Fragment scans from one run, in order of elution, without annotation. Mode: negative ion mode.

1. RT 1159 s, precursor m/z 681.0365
strong (>30%): 61.0010 149.1652 240.7699 602.8962 681.0272

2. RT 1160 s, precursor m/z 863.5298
strong (>30%): 213.0135 254.2364 390.4413 528.9976 571.9152

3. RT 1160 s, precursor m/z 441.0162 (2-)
strong (>30%): 215.5954 441.0153
medium (5-30%): 60.8403 60.8432 96.8473 138.0634 140.6800 217.9587 270.4029 353.8785

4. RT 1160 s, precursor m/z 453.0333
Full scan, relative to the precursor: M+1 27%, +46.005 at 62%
strong (>30%): 213.0140 453.0329
medium (5-30%): 61.0051 118.0678 143.0102 237.0249 302.1926 310.9810

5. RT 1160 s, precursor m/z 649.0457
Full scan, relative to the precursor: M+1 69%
strong (>30%): 61.0016 435.0191 649.0417
medium (5-30%): 62.0449 139.9426 254.2488

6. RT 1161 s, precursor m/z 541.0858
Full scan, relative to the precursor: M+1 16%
strong (>30%): 213.0136 218.8482 497.0961

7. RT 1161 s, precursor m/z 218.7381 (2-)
strong (>30%): 198.9817 214.9446
medium (5-30%): 51.3217 51.9866 54.6328 56.0629 60.9583 89.5157 170.9860 190.9885

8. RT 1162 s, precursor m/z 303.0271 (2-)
strong (>30%): 217.1605 257.0216
medium (5-30%): 60.7179 69.8844 85.5850 99.0409 282.9792

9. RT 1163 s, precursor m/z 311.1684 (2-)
strong (>30%): 311.1688
medium (5-30%): 183.0115 217.0277
weak (<5%): 58.6419 63.3529 87.3880 136.9095 174.9553 224.4400 290.9861 297.1348

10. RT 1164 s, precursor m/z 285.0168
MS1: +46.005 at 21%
strong (>30%): 257.0218
medium (5-30%): 190.8243 216.9881 244.9832 264.9899

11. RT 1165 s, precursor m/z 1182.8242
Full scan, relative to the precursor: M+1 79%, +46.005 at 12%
strong (>30%): 140.1417 166.0354 181.9365 189.9784 197.1319 254.7652 532.8725 619.8402 670.5670 706.0323

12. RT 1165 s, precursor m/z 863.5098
strong (>30%): 61.0002 61.0033 66.0297 213.0139 460.6928

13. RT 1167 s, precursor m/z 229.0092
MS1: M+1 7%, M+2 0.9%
strong (>30%): 229.0091

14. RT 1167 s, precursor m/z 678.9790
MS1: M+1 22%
strong (>30%): 166.9918 217.3195
medium (5-30%): 60.7117 65.8773 86.4647 132.6156 183.5683 184.3207 536.3375

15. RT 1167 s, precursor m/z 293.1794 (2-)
strong (>30%): 96.9590 293.1794
medium (5-30%): 217.3078 229.0289
weak (<5%): 54.4421 60.7116 64.3181 160.7217 181.5976 193.1593 252.9900

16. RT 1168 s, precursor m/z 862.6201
strong (>30%): 61.0028 61.0061 213.0134 302.1889 360.3390 647.7523 761.5864

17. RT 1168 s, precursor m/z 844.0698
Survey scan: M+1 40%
strong (>30%): 61.0005 61.0034 94.5613 99.5138 104.6849 118.0648

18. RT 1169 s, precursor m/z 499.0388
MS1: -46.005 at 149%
strong (>30%): 215.2974 453.0329
medium (5-30%): 60.8790 60.8825 65.2860 147.6049 190.7561 192.0675 215.3223 242.1297 282.5371

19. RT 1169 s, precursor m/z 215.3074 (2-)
strong (>30%): 122.8929 125.8722 166.9917 194.9863 218.9295
medium (5-30%): 60.6529 76.3367 95.8992 111.3029 126.8792 157.8621 186.8969 195.0055

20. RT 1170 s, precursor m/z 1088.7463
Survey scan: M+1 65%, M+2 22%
strong (>30%): 155.0816 186.1233 197.1294 256.2031 893.6181 1088.7521
medium (5-30%): 143.1177 194.9292 218.0568 239.1770 305.7910 508.3475 932.6589

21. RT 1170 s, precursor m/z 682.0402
strong (>30%): 61.0020 143.0103 213.0138 302.1900 453.0323 682.0356
medium (5-30%): 94.9284 159.9902 406.4088 617.3124

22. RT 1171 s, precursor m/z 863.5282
strong (>30%): 119.0226 132.0210 143.8128 187.9743 213.0143 230.9531 581.5464 622.3019 779.7563

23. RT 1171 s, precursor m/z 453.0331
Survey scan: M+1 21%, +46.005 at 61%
strong (>30%): 213.0141 453.0339
medium (5-30%): 143.0104 186.0161

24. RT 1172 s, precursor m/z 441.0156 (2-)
strong (>30%): 441.0156
medium (5-30%): 60.6537 64.2505 177.5241 192.8234 198.9105 205.7681 218.9352 218.9599 271.8425 272.1082 300.1857
weak (<5%): 54.5057 59.2934

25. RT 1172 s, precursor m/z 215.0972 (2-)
strong (>30%): 61.0036 122.8934 125.8723 166.9920 186.8969 194.9868
medium (5-30%): 80.7378 97.9712 118.7536 194.1852 195.9903

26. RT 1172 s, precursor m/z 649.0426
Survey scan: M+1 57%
strong (>30%): 649.0447
medium (5-30%): 53.0703 61.0026 114.0605 193.9444 302.2335 383.1554

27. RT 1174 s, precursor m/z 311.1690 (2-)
strong (>30%): 311.1688
medium (5-30%): 183.0116 217.0378
weak (<5%): 53.0989 60.7258 70.8282 76.6593 93.4630 117.8373 136.9088 138.9488 174.9550 216.0514 290.9855

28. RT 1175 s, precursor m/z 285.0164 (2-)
strong (>30%): 257.0220
medium (5-30%): 51.6393 57.5202 72.7730 96.9671 110.0903 134.3639 216.9894 218.8382 244.9841 264.9904

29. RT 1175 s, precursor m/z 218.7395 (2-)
strong (>30%): 63.8340 89.0232 102.1547 154.9908 163.0663 170.9873 190.9883 198.9821 198.9998
medium (5-30%): 64.8468 84.9043 101.2449 102.4345 178.9923

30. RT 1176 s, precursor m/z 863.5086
strong (>30%): 213.0151 218.8496 250.9536

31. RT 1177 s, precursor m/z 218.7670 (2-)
strong (>30%): 60.6535 89.0236 178.9930 190.9879 198.9823 199.0002
medium (5-30%): 74.2372 196.5010

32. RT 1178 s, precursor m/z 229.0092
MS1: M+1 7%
strong (>30%): 229.0091

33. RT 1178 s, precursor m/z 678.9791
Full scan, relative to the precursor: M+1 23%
strong (>30%): 61.0012 166.9919
medium (5-30%): 68.9948 87.9324 135.8797

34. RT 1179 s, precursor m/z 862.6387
strong (>30%): 88.9338 189.1763 213.0136 792.9218

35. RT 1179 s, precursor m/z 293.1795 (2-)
strong (>30%): 96.9590 293.1792
medium (5-30%): 217.3035 229.0289
weak (<5%): 56.9424 59.3312 60.7116 61.5316 84.1921 182.9959

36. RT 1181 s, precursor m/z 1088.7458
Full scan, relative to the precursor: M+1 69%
strong (>30%): 143.1187 155.0818 197.1290 302.1930 508.3478 893.6157 1088.7417
medium (5-30%): 144.1017 157.1340 186.1234 442.5380 736.0879 932.6590 1059.2937

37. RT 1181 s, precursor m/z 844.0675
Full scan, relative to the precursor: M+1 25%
strong (>30%): 59.0522 61.0021 187.2052 202.0458 359.9378

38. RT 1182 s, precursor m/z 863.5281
strong (>30%): 61.0119 129.1732 213.0138 291.1245 710.4803

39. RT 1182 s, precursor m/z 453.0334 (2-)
strong (>30%): 213.0137 215.3071 453.0337
medium (5-30%): 60.8827 90.5032 117.8643 140.0332 143.0113 218.6263 227.1732 234.9134 284.8389 322.8059 362.1103

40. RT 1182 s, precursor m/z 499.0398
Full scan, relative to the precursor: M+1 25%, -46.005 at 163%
strong (>30%): 60.8798 215.2883 453.0322
medium (5-30%): 57.8241 83.7446 97.5738 100.3267 142.0585 146.6340 215.3142

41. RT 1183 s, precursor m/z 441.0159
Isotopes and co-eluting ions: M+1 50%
strong (>30%): 441.0161
medium (5-30%): 67.0314 68.0069 94.9228 209.9110 302.1845 310.3632

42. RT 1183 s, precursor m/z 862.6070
strong (>30%): 61.0022 61.0052 108.9232 166.9997 213.0137 354.7311 387.7234 509.3898 522.9389 551.1617 591.2587 635.7655 828.6611

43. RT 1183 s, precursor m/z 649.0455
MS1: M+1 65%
strong (>30%): 218.9567 435.0240 649.0441
medium (5-30%): 96.0578 218.9362 315.3794 521.3710

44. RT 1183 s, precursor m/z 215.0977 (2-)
strong (>30%): 122.8933 125.8720 157.8630 166.9918 186.8976 194.9876 218.9292
medium (5-30%): 52.9985 60.6496 71.6762 101.6850 195.0067 197.5541 207.1358

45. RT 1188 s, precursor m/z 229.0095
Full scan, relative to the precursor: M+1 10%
strong (>30%): 229.0094

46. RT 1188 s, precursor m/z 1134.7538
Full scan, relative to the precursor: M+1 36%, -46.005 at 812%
strong (>30%): 218.5251 396.6217

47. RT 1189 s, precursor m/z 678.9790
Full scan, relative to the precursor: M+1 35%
strong (>30%): 166.9919 217.9593
medium (5-30%): 71.1049 217.9366

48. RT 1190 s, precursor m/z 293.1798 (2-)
strong (>30%): 96.9590 293.1796
medium (5-30%): 217.3112
weak (<5%): 60.7107 76.6138 193.9408 210.2278 217.2891 229.0305 242.9866 247.7972 252.9882 256.9985 313.2564

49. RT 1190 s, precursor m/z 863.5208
strong (>30%): 61.0001 93.0693 109.9391 136.8388 213.0154 302.1884 537.9033 554.1995 703.5652

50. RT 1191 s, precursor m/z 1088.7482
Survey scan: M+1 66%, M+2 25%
strong (>30%): 143.1180 155.0819 186.1227 197.1297 302.2354 508.3481 563.5100 862.8010 893.6209 1088.7361

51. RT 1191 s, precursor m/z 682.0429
strong (>30%): 61.0002 61.0035 143.0112 213.0145 400.3617 416.1109 453.0338 472.0193 682.0398

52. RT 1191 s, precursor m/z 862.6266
strong (>30%): 61.0014 213.0150 302.1884

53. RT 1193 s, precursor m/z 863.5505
strong (>30%): 213.0140 215.5988
medium (5-30%): 60.8411 71.8095 73.4296 86.1753 95.8116 166.3757 175.1964 185.3847

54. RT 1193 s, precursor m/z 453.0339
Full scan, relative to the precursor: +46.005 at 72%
strong (>30%): 213.0137 453.0330
medium (5-30%): 58.8921 58.8958 122.9562 143.0103 218.8417 218.8617 257.0225

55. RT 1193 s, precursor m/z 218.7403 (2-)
strong (>30%): 55.3819 60.5677 60.7050 65.9823 132.9892 170.9870 190.9872 198.9819

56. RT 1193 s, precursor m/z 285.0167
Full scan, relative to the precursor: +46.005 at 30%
strong (>30%): 257.0214
medium (5-30%): 244.9854 264.9889 272.3154

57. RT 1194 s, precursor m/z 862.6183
strong (>30%): 60.9189 213.0141 215.1092
medium (5-30%): 60.9220 354.7735

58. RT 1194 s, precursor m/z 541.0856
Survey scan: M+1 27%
strong (>30%): 213.0138 215.0898 497.0966
medium (5-30%): 60.9192 106.9917 354.7234 472.5450

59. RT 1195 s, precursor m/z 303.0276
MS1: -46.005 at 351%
strong (>30%): 257.0216
medium (5-30%): 61.0031 87.8918 216.9886 282.9808

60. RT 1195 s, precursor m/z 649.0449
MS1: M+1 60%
strong (>30%): 649.0446
medium (5-30%): 53.8938 74.0892 212.9540 308.9101 412.1850 435.0252 543.4013

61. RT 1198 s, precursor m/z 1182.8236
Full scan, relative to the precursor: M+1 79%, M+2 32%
strong (>30%): 155.0818 290.9957 302.2378 350.8901 575.8640 783.5112

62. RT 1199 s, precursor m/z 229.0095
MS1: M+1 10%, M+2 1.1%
strong (>30%): 229.0094

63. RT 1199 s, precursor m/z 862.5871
strong (>30%): 201.0483 213.0146 227.1776 302.1956 389.8307 782.9883

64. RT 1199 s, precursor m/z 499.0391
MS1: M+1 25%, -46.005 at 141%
strong (>30%): 453.0314
medium (5-30%): 79.9570 402.4134 487.8858

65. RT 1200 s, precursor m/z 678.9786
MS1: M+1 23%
strong (>30%): 166.9917 217.9250
medium (5-30%): 198.9492 520.4082

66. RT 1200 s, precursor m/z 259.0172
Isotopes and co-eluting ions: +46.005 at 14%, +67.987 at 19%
strong (>30%): 259.0172
medium (5-30%): 143.0104 213.0140 239.0121
weak (<5%): 163.0178 178.8476 211.0164 212.9920 217.9165 230.9851 257.0055

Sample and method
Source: Mus musculus
Instrument: Thermo Q Exactive HF-X Orbitrap
Study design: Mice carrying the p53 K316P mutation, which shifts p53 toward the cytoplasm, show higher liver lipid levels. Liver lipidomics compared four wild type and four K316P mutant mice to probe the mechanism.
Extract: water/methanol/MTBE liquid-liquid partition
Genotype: wild type
Method: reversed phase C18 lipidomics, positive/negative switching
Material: liver
Strain: C57BL/6J
Study: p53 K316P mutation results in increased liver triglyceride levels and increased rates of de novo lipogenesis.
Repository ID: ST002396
